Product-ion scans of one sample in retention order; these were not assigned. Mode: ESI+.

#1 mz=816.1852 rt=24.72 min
<peaks>
247.0276/100.0
339.4028/4.5
520.7435/16.6
521.9033/4.5
523.2271/27.2
524.4271/16.4
779.7187/7.3
781.4355/4.6
796.6395/10.9
797.6191/13.4
798.6235/11.8
799.6439/15.2
813.7399/7.9
</peaks>

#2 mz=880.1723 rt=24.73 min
<peaks>
211.0789/13.2
247.0597/100.0
357.3014/13.2
373.2918/31.1
374.3337/9.3
428.5254/4.7
509.4366/4.1
520.7276/11.5
521.4240/4.4
527.4272/14.6
528.4009/5.7
579.5468/13.5
597.5689/5.8
723.6258/54.0
724.6940/22.4
725.6437/7.5
803.6735/24.7
804.7289/13.5
805.7211/5.2
859.6688/10.4
860.6809/11.9
861.5804/12.0
862.6955/4.5
</peaks>

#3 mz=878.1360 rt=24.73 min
<peaks>
197.1319/5.1
211.1843/28.1
247.0117/25.2
338.8372/7.7
355.1663/6.6
357.2319/33.0
358.3014/11.3
373.3301/75.7
374.4232/16.3
406.4110/6.8
407.4062/7.9
408.7511/5.0
427.5257/31.0
428.4597/6.9
443.3840/9.9
505.5517/9.6
509.3699/14.7
527.4973/85.7
528.5784/20.4
529.4205/5.2
577.7193/8.6
579.3240/28.7
580.4658/8.1
597.5524/30.2
598.6813/7.8
723.5817/100.0
724.7606/43.3
801.8166/5.2
803.6349/63.4
804.6703/30.6
841.4841/6.4
858.1624/8.0
859.5403/40.2
860.8228/16.7
861.6853/11.2
875.6995/9.4
</peaks>

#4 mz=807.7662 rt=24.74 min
<peaks>
173.0913/5.0
183.1282/7.0
197.2416/6.4
211.1347/25.9
225.1286/4.3
339.3569/29.6
355.3063/10.2
356.6738/6.7
357.3436/51.8
358.3610/11.8
373.2934/78.5
374.3093/15.3
435.3312/12.8
436.4116/4.6
453.3997/8.9
454.5371/5.5
491.4509/4.2
509.5235/40.7
510.4791/5.9
527.4716/80.5
528.4655/16.9
535.5264/4.0
635.6358/4.5
653.4816/100.0
654.5657/38.8
733.6996/79.1
734.7994/36.8
789.5673/24.8
790.6809/20.6
791.6047/4.7
</peaks>

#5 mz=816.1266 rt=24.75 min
<peaks>
247.0545/100.0
248.0995/4.6
520.8963/13.8
521.8510/7.5
522.7193/6.5
523.4119/31.5
524.4366/14.8
779.7302/7.3
796.4291/5.9
797.6762/18.8
798.7625/12.8
799.6873/11.0
813.6664/4.3
</peaks>

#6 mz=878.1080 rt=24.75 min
<peaks>
197.1884/4.7
211.2155/26.9
247.1068/19.7
337.3711/13.9
338.7575/6.6
339.4184/14.3
357.3762/44.6
358.4053/9.3
373.2775/77.0
374.3174/18.3
435.4317/9.1
443.1863/10.8
453.4379/13.5
505.4976/11.8
509.5949/8.9
510.5511/6.4
527.4564/86.2
528.4949/27.5
529.4733/7.3
577.5674/13.7
579.5131/26.1
580.5649/9.2
597.4631/36.5
598.5605/16.0
705.5963/11.6
723.6307/100.0
724.6619/48.2
803.6277/77.2
804.7774/40.3
829.7741/5.5
830.8528/5.1
843.6694/6.8
858.4792/14.4
859.6933/48.2
860.5891/24.6
861.6751/13.5
</peaks>

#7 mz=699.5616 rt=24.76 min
<peaks>
161.2077/15.2
177.1371/49.3
221.1877/30.6
223.2457/7.3
241.2912/7.9
255.2749/26.5
265.2494/43.3
285.1781/56.2
286.3140/6.3
309.2475/44.3
311.3182/5.5
329.3486/83.8
330.2830/9.9
353.2213/34.2
354.2181/6.5
371.3915/12.1
372.3735/9.0
397.3888/16.4
415.2273/9.4
435.5016/11.7
441.3871/8.7
459.3694/10.2
479.4525/16.1
485.4169/15.3
503.3907/100.0
504.4150/18.2
505.4544/6.3
523.3507/12.2
549.5170/5.9
567.5961/15.0
593.3384/12.0
611.6627/47.2
612.6079/11.9
655.5673/56.3
656.5440/11.0
681.6057/8.1
</peaks>

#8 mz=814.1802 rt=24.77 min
<peaks>
247.1228/82.9
338.8316/20.3
340.3679/11.9
349.3157/13.8
367.1783/11.5
429.1438/8.1
497.5709/9.6
503.4271/13.1
511.4710/11.4
520.5101/8.6
521.2268/8.1
523.3122/25.5
537.8863/16.4
538.6577/12.7
547.3864/14.7
551.8337/10.6
609.5962/9.5
621.5457/21.3
636.6980/8.6
642.5486/8.7
650.6597/26.3
651.5450/38.4
652.6967/9.8
657.4146/8.3
664.5096/8.5
752.4785/9.1
761.6661/13.3
777.6999/24.4
778.7123/11.9
779.8659/17.6
791.9760/8.9
794.2497/36.7
795.3248/100.0
796.5786/26.7
797.6430/44.3
811.7462/11.8
</peaks>

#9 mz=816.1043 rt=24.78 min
<peaks>
247.1306/100.0
248.1023/9.2
339.4053/7.0
521.0460/14.2
522.1918/9.2
523.3139/24.1
524.4180/14.0
779.7675/5.2
797.5669/10.7
798.6485/8.4
799.6109/7.1
</peaks>

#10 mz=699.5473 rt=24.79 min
<peaks>
175.1646/4.5
177.1258/40.2
219.1123/4.3
221.1723/29.5
265.2424/33.1
267.2806/4.7
283.1859/7.0
285.2856/60.1
286.3076/8.4
309.2602/39.1
328.7390/14.1
329.3520/63.6
330.3597/13.8
353.2272/43.8
397.3016/22.4
415.3167/11.4
417.2356/6.4
435.4717/10.2
441.2695/11.8
459.4339/10.3
460.3903/4.1
461.1678/4.6
479.4983/9.2
485.3083/9.5
503.4376/100.0
504.4078/15.3
505.4575/5.6
523.5701/9.4
549.2728/4.7
567.4855/12.6
593.2522/6.4
611.6075/53.0
612.6324/9.4
655.5230/41.7
656.4712/11.7
681.3268/10.2
</peaks>

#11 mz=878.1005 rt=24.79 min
<peaks>
197.2050/8.8
211.1183/27.7
247.2359/41.7
339.4116/15.2
355.2287/13.1
358.4335/9.3
373.3461/71.5
374.3987/12.6
427.3974/37.5
428.4762/8.3
435.3467/10.8
443.3528/9.9
453.4149/6.7
491.3774/6.6
505.5325/12.2
509.5057/16.1
527.4291/87.7
528.4606/24.8
577.7521/7.2
578.9444/8.3
579.6394/23.3
580.6385/8.2
597.5082/37.0
598.5824/9.6
706.0148/5.8
723.5481/100.0
724.6297/46.8
803.1646/6.1
803.7966/66.9
804.6971/41.2
843.6899/7.3
857.8630/9.2
859.1982/12.8
859.8813/26.2
860.8474/24.8
875.7825/7.9
</peaks>

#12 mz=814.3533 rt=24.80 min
<peaks>
247.1349/100.0
333.2601/4.0
469.3641/4.1
520.9124/12.3
521.8559/4.1
523.5435/13.1
524.6246/4.8
538.6508/4.9
539.6131/4.6
603.5959/8.3
621.6352/8.4
650.6767/14.3
651.6839/5.8
652.6299/7.1
723.6467/4.1
762.6202/4.0
777.3419/4.8
778.3245/5.5
779.5115/12.2
780.6979/5.2
794.7800/12.0
795.6665/32.5
796.6949/20.5
797.6949/10.9
804.0678/4.3
811.7594/6.2
</peaks>

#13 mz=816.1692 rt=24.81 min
<peaks>
247.1049/100.0
248.1828/7.7
339.3678/4.6
520.8421/13.4
522.0176/8.6
523.3120/17.2
524.3713/9.4
543.4858/5.5
797.3926/5.8
798.6911/6.8
799.6480/4.4
</peaks>

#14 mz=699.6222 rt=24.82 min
<peaks>
161.2038/14.0
175.2104/6.2
177.1649/40.3
221.2732/34.4
223.2532/6.6
265.2941/35.4
267.2260/8.4
285.3157/50.1
309.2672/37.4
329.2290/66.6
330.3189/16.8
353.2904/29.3
354.4172/7.1
371.2189/6.4
372.3798/4.8
373.1972/6.1
397.3945/18.0
415.2564/11.6
435.5121/12.7
441.3951/18.8
459.2793/13.0
461.3055/4.8
479.3953/11.2
485.4262/8.3
503.4107/100.0
504.4059/17.8
505.2149/6.6
523.5181/9.8
549.1467/6.2
567.5884/16.7
593.3985/6.5
611.4440/38.9
612.4324/11.0
655.4261/45.1
656.5624/16.1
681.3990/11.0
</peaks>

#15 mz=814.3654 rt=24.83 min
<peaks>
247.1367/100.0
520.6295/8.5
521.2649/11.4
522.8077/5.6
523.5168/8.0
603.6862/4.3
621.6873/6.8
650.4757/9.1
779.5512/5.8
794.7603/6.2
795.6526/8.8
796.5880/7.0
797.5645/8.6
</peaks>

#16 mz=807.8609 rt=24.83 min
<peaks>
173.1169/4.2
197.0825/8.7
211.1289/27.0
338.6548/5.1
339.3761/33.6
340.3063/4.4
357.3083/73.4
358.3206/15.5
373.2621/76.2
374.2744/17.4
435.4182/12.8
453.4219/11.2
509.4747/29.4
510.5563/4.2
527.3937/67.3
528.4487/16.2
635.5281/9.1
653.5452/100.0
654.6545/32.5
733.6475/72.1
734.7059/21.0
788.7571/4.5
789.7280/23.0
790.8298/13.1
791.5036/5.8
</peaks>

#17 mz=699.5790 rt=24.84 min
<peaks>
161.1309/13.0
205.1620/5.3
219.2365/5.6
221.1656/33.8
223.2177/6.1
265.2343/43.0
267.2555/6.3
285.3441/69.4
286.2411/8.6
309.2757/46.1
329.1946/80.2
330.3398/12.3
353.3766/43.0
371.1926/6.5
373.3984/4.8
391.3638/4.4
397.2196/21.1
398.2874/5.9
415.3656/16.7
417.2826/6.2
441.2419/14.4
459.4599/10.6
479.5063/10.3
485.4348/7.4
503.3246/100.0
504.3705/23.8
505.1994/6.8
523.4643/10.4
524.5712/4.6
549.4544/4.8
567.4865/21.8
611.5622/46.6
612.6856/13.8
655.5777/58.6
656.5455/15.7
681.5293/10.0
</peaks>

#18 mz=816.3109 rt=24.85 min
<peaks>
247.0818/100.0
248.0901/7.2
269.1003/4.1
339.3287/4.2
520.9373/18.9
522.3782/6.3
523.3893/12.7
524.3066/4.8
543.4333/9.5
797.4089/7.0
798.5432/6.0
799.5772/4.3
</peaks>

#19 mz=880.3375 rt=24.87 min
<peaks>
211.0837/31.0
247.1640/100.0
269.1116/19.2
357.3215/34.8
358.3626/7.8
373.3421/55.9
374.3282/17.6
427.4288/24.5
428.4973/12.1
435.4615/6.3
443.4429/12.5
453.4868/6.8
505.5197/7.5
509.3732/9.7
520.6907/10.4
521.3096/5.9
527.5143/45.2
528.4971/19.2
541.4150/19.7
579.4039/33.8
580.4760/8.9
597.6047/16.6
598.5623/7.3
609.6401/11.3
706.3276/4.9
723.6829/97.9
724.6257/52.6
725.5672/11.5
803.7079/54.9
804.7242/40.9
805.7180/15.2
843.5393/5.3
859.7477/17.3
860.7505/22.9
861.6024/21.5
862.7476/18.9
</peaks>

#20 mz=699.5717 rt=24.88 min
<peaks>
161.1698/14.9
175.0672/5.8
221.1923/30.2
223.1794/8.5
255.2966/20.8
265.1998/41.5
266.2257/6.6
267.3314/5.9
285.2957/56.3
286.2512/12.1
309.2460/39.4
310.3001/6.8
311.3142/7.1
329.2800/62.7
330.3958/15.0
353.2157/36.0
371.3438/7.0
373.3049/7.1
397.2586/25.4
415.4049/10.7
435.3833/11.1
441.2717/14.4
459.4014/9.6
460.9787/6.3
479.4571/15.9
485.4149/11.3
503.3430/100.0
504.3360/17.3
523.4515/10.1
567.5663/18.4
593.4380/7.5
611.4715/46.6
612.5502/11.9
655.5418/47.3
656.5823/15.7
681.4576/9.2
</peaks>

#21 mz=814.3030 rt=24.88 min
<peaks>
247.1392/100.0
520.9453/13.4
523.3805/7.6
621.6880/8.4
779.5577/4.6
795.4892/10.7
796.6269/6.9
</peaks>

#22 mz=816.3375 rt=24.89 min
<peaks>
247.1318/100.0
248.1533/5.1
269.0754/5.7
520.3808/6.3
521.1172/12.0
522.1761/6.1
523.3022/10.3
543.4910/18.0
797.6259/5.1
799.5360/4.4
</peaks>

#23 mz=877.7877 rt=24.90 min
<peaks>
183.1315/5.5
197.2502/8.0
211.0531/30.8
225.2190/4.0
247.1685/64.6
248.2756/5.5
339.4126/15.1
340.2700/4.6
355.1810/4.4
357.2804/42.7
358.4174/4.1
373.3821/64.6
374.4384/9.8
427.4243/31.6
453.2590/6.2
509.4667/9.1
518.9975/9.4
527.5274/73.7
528.4706/22.1
529.4141/5.7
577.5700/10.5
579.3329/24.8
580.4927/4.8
597.5894/25.4
598.6177/9.5
603.6942/5.0
635.3859/5.2
663.4219/7.4
723.6472/100.0
724.6956/36.1
803.7145/65.5
804.8171/34.2
858.9496/10.9
859.8170/30.2
860.8350/21.0
861.6575/5.3
</peaks>

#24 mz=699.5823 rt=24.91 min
<peaks>
161.1901/11.4
177.2095/44.3
178.2241/6.8
179.1065/6.7
221.1304/29.3
223.1767/8.4
241.2349/6.2
255.3044/27.6
265.2064/43.0
285.2945/67.4
309.2810/41.0
329.2925/80.6
330.3750/19.8
353.3133/38.0
372.7657/8.5
397.3032/23.6
398.2754/6.3
399.3319/6.2
415.4512/10.0
417.2005/6.4
435.5118/16.5
441.4409/17.9
459.3747/8.0
479.5628/12.1
485.4277/11.5
503.4965/100.0
504.4098/18.4
523.5131/7.6
549.1656/8.0
567.4618/16.8
593.3347/8.2
611.5679/49.8
612.5436/12.5
655.5646/46.7
656.6472/12.8
681.5034/9.9
</peaks>

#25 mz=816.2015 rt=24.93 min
<peaks>
247.0423/100.0
248.1440/4.2
269.1280/7.9
520.8590/17.9
523.1206/8.0
543.3781/20.9
799.6561/6.3
</peaks>

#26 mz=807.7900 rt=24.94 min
<peaks>
169.1929/8.2
211.0826/34.3
337.4038/28.9
339.2609/42.1
355.3325/8.5
357.3544/70.8
358.3481/11.7
373.3633/85.7
435.4261/20.2
453.3232/11.4
509.3632/29.6
510.4572/6.8
527.4819/80.7
528.4474/14.0
537.6458/4.2
635.5168/6.3
653.5146/100.0
654.6782/41.6
733.6976/63.8
734.6464/24.9
788.4900/6.2
789.7242/29.1
790.8211/19.6
</peaks>

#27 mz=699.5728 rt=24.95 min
<peaks>
175.1179/6.7
177.1929/44.8
205.0848/6.3
221.1143/31.1
223.2559/6.0
265.1365/37.4
285.2657/53.9
286.2171/8.6
309.2207/41.0
327.2594/5.1
329.1423/58.4
330.3196/11.7
353.2903/30.7
371.2507/5.4
373.0710/10.4
397.3285/19.3
415.4812/6.8
417.3485/5.4
435.3712/10.7
441.4014/15.3
459.4276/7.1
461.2914/6.6
479.5018/8.3
485.3743/10.7
486.4390/6.1
503.3601/100.0
504.4474/19.4
523.4166/8.6
549.0674/7.1
567.4713/10.3
593.2130/4.5
611.5400/47.4
612.5606/10.5
655.6092/47.1
656.6922/6.2
681.4186/7.6
</peaks>

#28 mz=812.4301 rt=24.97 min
<peaks>
247.1263/100.0
338.7167/4.3
358.2454/9.2
359.3396/7.5
375.4266/6.1
510.3900/4.9
511.4285/4.6
520.9774/22.0
528.5159/4.7
529.5580/7.9
537.6379/7.8
538.6022/5.9
551.5964/5.2
654.7991/6.4
655.6343/23.6
656.7006/4.4
735.6284/17.1
775.5872/5.2
777.6188/4.6
791.5919/5.5
792.7881/9.0
793.5970/8.3
794.5181/7.4
795.5128/8.5
810.9194/4.6
</peaks>

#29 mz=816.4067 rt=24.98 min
<peaks>
247.0446/100.0
248.0956/6.8
269.0592/30.1
339.3185/5.3
521.0110/16.7
522.3641/6.0
523.2471/6.0
543.3295/82.1
663.6446/5.0
797.5593/6.1
799.5895/23.8
800.6970/5.1
</peaks>

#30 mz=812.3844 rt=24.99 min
<peaks>
211.0052/4.5
247.0948/100.0
339.4100/4.4
357.4031/6.1
358.3869/8.0
373.2561/5.9
374.2844/6.3
375.4182/5.3
509.4504/5.2
510.5638/4.6
520.2534/5.2
520.9839/13.6
528.4866/7.2
529.5389/6.0
537.6285/9.0
538.6681/7.1
551.6766/5.2
650.6979/7.1
654.4643/6.8
655.5439/22.1
656.6385/4.2
735.5707/11.3
791.7814/9.5
792.7194/9.1
793.6343/10.1
794.6906/10.1
795.6428/6.9
809.6857/8.9
810.7698/5.6
</peaks>

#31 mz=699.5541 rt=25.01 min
<peaks>
177.2086/49.1
221.2103/40.7
223.2107/8.2
265.2153/51.6
267.3032/9.3
285.2161/71.2
286.3298/11.3
309.2675/49.9
310.3039/6.3
329.2324/95.8
330.4076/12.0
353.3005/45.5
354.3682/5.2
371.3287/6.1
373.3557/9.5
391.4193/5.4
397.3412/33.7
415.3453/14.1
435.5160/20.5
441.2231/14.3
445.2943/6.7
459.3145/12.3
479.5193/16.2
485.3911/9.7
503.3604/100.0
504.3900/22.5
523.4980/12.4
567.5220/11.1
593.2769/10.5
611.5513/58.3
612.5699/16.2
655.5035/73.2
656.6218/15.7
679.5768/10.7
680.5640/5.8
681.5662/13.2
</peaks>

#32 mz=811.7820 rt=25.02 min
<peaks>
211.1523/25.8
233.2776/20.6
339.3798/26.0
340.3271/25.5
357.2360/42.0
358.3710/50.4
369.4251/16.5
374.3288/49.7
375.3878/20.0
436.4453/16.2
469.1826/24.2
509.3790/15.8
510.6887/46.9
511.5964/30.5
523.3998/20.6
527.5633/20.6
528.4503/30.3
529.4086/39.4
537.4785/100.0
538.6102/22.5
551.6179/41.6
565.6522/22.3
650.5276/24.8
655.1682/89.6
655.8091/49.4
695.9197/15.7
734.8215/30.8
735.5919/72.9
736.6727/29.6
777.6375/16.7
791.6312/48.5
792.7117/53.4
793.5428/85.7
794.4435/34.7
795.5526/28.4
809.7698/59.2
</peaks>

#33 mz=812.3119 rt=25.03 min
<peaks>
247.1574/100.0
358.4352/4.6
520.9326/13.9
537.4946/5.6
551.5155/4.0
650.6635/4.8
655.5502/13.6
735.5987/9.3
791.7912/6.3
792.8248/5.8
793.6031/5.4
794.6719/7.9
795.6408/4.5
810.6549/4.8
</peaks>

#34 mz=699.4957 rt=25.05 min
<peaks>
175.1664/8.1
177.1276/43.3
205.0823/6.8
221.1348/26.3
223.2644/12.3
239.2840/5.4
265.1764/42.1
285.2692/60.7
286.3043/9.6
309.3244/39.2
310.3176/4.5
328.7250/6.3
329.3574/63.9
330.2556/10.5
353.3535/32.5
371.4109/6.5
373.3863/5.8
397.2066/22.2
415.3349/8.8
435.5072/15.2
441.3558/15.8
459.3733/8.3
485.4609/10.5
503.3661/100.0
504.3848/22.7
505.3603/5.9
523.4521/10.2
567.5521/11.7
593.3540/9.9
611.6163/44.1
612.6367/12.2
655.5332/60.4
656.5331/12.1
679.5685/14.4
680.4554/5.6
681.5887/11.4
</peaks>

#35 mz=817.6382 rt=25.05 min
<peaks>
177.1483/4.6
247.0728/15.6
269.0175/42.1
543.3525/100.0
544.3877/23.3
799.6370/40.9
800.6916/18.0
801.6834/4.2
</peaks>

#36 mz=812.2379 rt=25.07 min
<peaks>
247.1606/100.0
357.2793/5.5
358.2433/4.7
373.2097/5.7
374.3276/6.7
375.3729/5.4
520.5517/7.7
521.2755/15.0
528.4139/5.1
529.3951/4.1
537.6328/8.9
538.6447/4.1
551.5539/4.9
654.7889/4.8
655.6215/15.6
735.1590/5.2
735.8547/8.1
791.5153/4.8
792.4331/7.8
793.5700/8.5
794.7851/8.7
795.7081/7.7
809.8214/7.6
</peaks>

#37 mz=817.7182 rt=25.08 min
<peaks>
177.0883/5.6
247.0673/9.0
269.0490/45.8
385.2738/4.3
543.3668/100.0
544.4567/22.1
799.6519/69.9
800.6802/29.4
801.7607/6.1
</peaks>

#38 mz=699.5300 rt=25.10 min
<peaks>
175.1938/9.7
177.1930/47.9
219.2173/8.5
221.2641/38.4
223.2424/11.4
265.2295/33.4
267.2510/6.6
283.2049/7.2
285.3359/79.2
309.2464/52.0
329.1771/81.3
330.3091/11.4
353.2409/32.6
371.3401/11.0
373.2158/6.7
397.3639/21.0
415.4064/14.8
435.4190/10.9
441.3174/9.5
459.4181/13.7
461.0746/9.9
479.4770/13.7
485.4821/10.5
503.3882/100.0
504.3571/23.3
505.3672/8.8
523.6323/16.3
567.4301/17.0
593.5024/12.5
611.4674/62.1
612.6063/12.0
655.5804/46.5
656.5817/15.3
679.4617/33.3
680.4134/10.4
681.4645/15.8
</peaks>

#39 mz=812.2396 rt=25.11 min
<peaks>
210.9983/5.0
247.0739/100.0
338.4067/5.4
357.3915/5.4
358.4103/11.3
373.3397/8.5
374.3859/10.4
375.3929/6.6
509.5957/5.4
510.5031/4.0
520.3394/6.5
521.0737/17.8
523.5794/4.3
528.4021/6.7
529.5509/9.8
537.6866/12.2
538.8183/6.1
551.6192/10.7
552.7076/4.3
654.7560/9.9
655.5902/30.3
656.6852/4.8
733.9199/5.0
735.7644/14.5
766.4910/4.4
774.8664/5.7
777.3586/6.7
791.7023/11.8
792.8792/15.3
793.7657/8.2
794.7025/5.3
795.6328/7.6
809.5656/17.1
</peaks>

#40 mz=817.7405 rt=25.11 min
<peaks>
177.0513/6.0
247.1245/5.0
269.0595/38.2
341.3188/4.6
385.4070/6.6
543.3757/93.4
544.4164/20.6
547.4093/4.1
799.6418/100.0
800.6631/45.9
801.6779/10.3
</peaks>

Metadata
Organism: Natrarchaeobius haloalkaliphilus
Acquired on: LTQ XL
Study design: Intact polar lipids of halo(alkali)philic archaea from hypersaline lakes were profiled, one run per strain. The design is a survey of lipid composition across species, with no experimental treatment.
Run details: material: archaeal biomass lipid extract; setting: hypersaline lake isolate
Title: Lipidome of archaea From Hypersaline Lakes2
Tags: amylolytic natronoarchaea, sulfur-respiring haloarchaea, hypersaline lakes, lipids, archaea
MassIVE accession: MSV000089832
